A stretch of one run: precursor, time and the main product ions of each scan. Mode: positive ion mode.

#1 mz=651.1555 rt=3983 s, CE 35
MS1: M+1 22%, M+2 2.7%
271.081 = 1000
272.131 = 307
433.178 = 33
519.205 = 610
520.255 = 310
565.117 = 63
566.245 = 32

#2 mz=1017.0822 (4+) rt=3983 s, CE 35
310.134 = 182
766.813 = 198
838.315 = 236
856.410 = 1000
878.575 = 246
879.883 = 736
894.572 = 155
1064.239 = 271
1077.327 = 236
1078.333 = 136
1121.242 = 344
1155.728 = 420
1156.925 = 391
1248.158 = 268

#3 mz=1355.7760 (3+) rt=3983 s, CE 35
1154.835 = 59
1192.201 = 57
1198.109 = 554
1225.945 = 64
1231.749 = 203
1247.239 = 307
1303.916 = 78
1338.418 = 86
1460.523 = 176
1591.051 = 64
1648.091 = 150
1704.383 = 68
1748.010 = 61
1796.598 = 1000

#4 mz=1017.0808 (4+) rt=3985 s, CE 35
766.182 = 234
851.153 = 402
878.602 = 313
879.314 = 343
971.042 = 712
998.333 = 240
1063.809 = 964
1120.345 = 325
1155.533 = 533
1156.202 = 1000
1183.436 = 349
1247.946 = 337
1269.211 = 523
1297.745 = 364

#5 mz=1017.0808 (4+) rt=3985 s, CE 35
307.431 = 246
608.078 = 402
670.009 = 424
703.444 = 201
779.373 = 245
792.268 = 291
844.777 = 888
856.419 = 223
942.534 = 356
976.322 = 654
979.917 = 668
983.200 = 1000
1298.505 = 337
1364.385 = 245

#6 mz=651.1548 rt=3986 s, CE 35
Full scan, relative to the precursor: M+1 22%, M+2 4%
271.115 = 1000
272.117 = 280
434.165 = 38
519.154 = 549
520.242 = 324
565.067 = 61
566.171 = 30

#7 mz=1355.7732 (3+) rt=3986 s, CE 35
1183.224 = 78
1192.247 = 79
1198.068 = 806
1231.851 = 294
1247.191 = 377
1269.490 = 102
1297.149 = 191
1303.729 = 181
1325.988 = 82
1403.968 = 134
1460.479 = 144
1534.007 = 117
1647.929 = 142
1796.619 = 1000

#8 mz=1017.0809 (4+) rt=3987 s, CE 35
382.568 = 252
726.704 = 234
923.473 = 296
933.409 = 202
941.638 = 283
993.241 = 300
995.561 = 386
998.409 = 218
1000.711 = 370
1002.431 = 566
1004.752 = 252
1346.888 = 536
1354.445 = 235
1388.801 = 1000

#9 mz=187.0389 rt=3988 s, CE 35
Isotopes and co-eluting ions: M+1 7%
114.976 = 241
130.999 = 125
142.994 = 1000
159.020 = 138

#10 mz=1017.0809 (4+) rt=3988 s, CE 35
765.949 = 425
838.404 = 810
856.470 = 1000
889.684 = 299
914.952 = 448
969.209 = 617
970.854 = 876
971.526 = 275
1064.970 = 579
1155.773 = 322
1183.484 = 291
1184.448 = 429
1248.349 = 332
1269.044 = 767

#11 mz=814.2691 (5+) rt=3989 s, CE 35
434.163 = 132
729.167 = 107
765.772 = 1000
766.625 = 130
768.881 = 150
777.920 = 291
787.208 = 297
834.007 = 119
846.548 = 136
851.095 = 142
869.505 = 153
964.689 = 187
1040.712 = 243
1268.729 = 153

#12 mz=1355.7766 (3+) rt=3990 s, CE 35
1183.505 = 173
1198.357 = 1000
1219.044 = 116
1232.061 = 323
1247.313 = 357
1247.964 = 272
1304.057 = 174
1404.306 = 114
1460.794 = 143
1647.932 = 132
1648.679 = 193
1796.583 = 585
1797.238 = 916
1847.654 = 101

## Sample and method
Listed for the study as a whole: Petroselinum crispum, blank sample
MS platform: LTQ-FT (Thermo Fisher Scientific)
Run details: treatment: cultivation shelf grown, 34S labeled; tissue: shoot; organism: Petroselinum crispum; cultivar: Paramount
Data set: LC-MS analysis of parsley
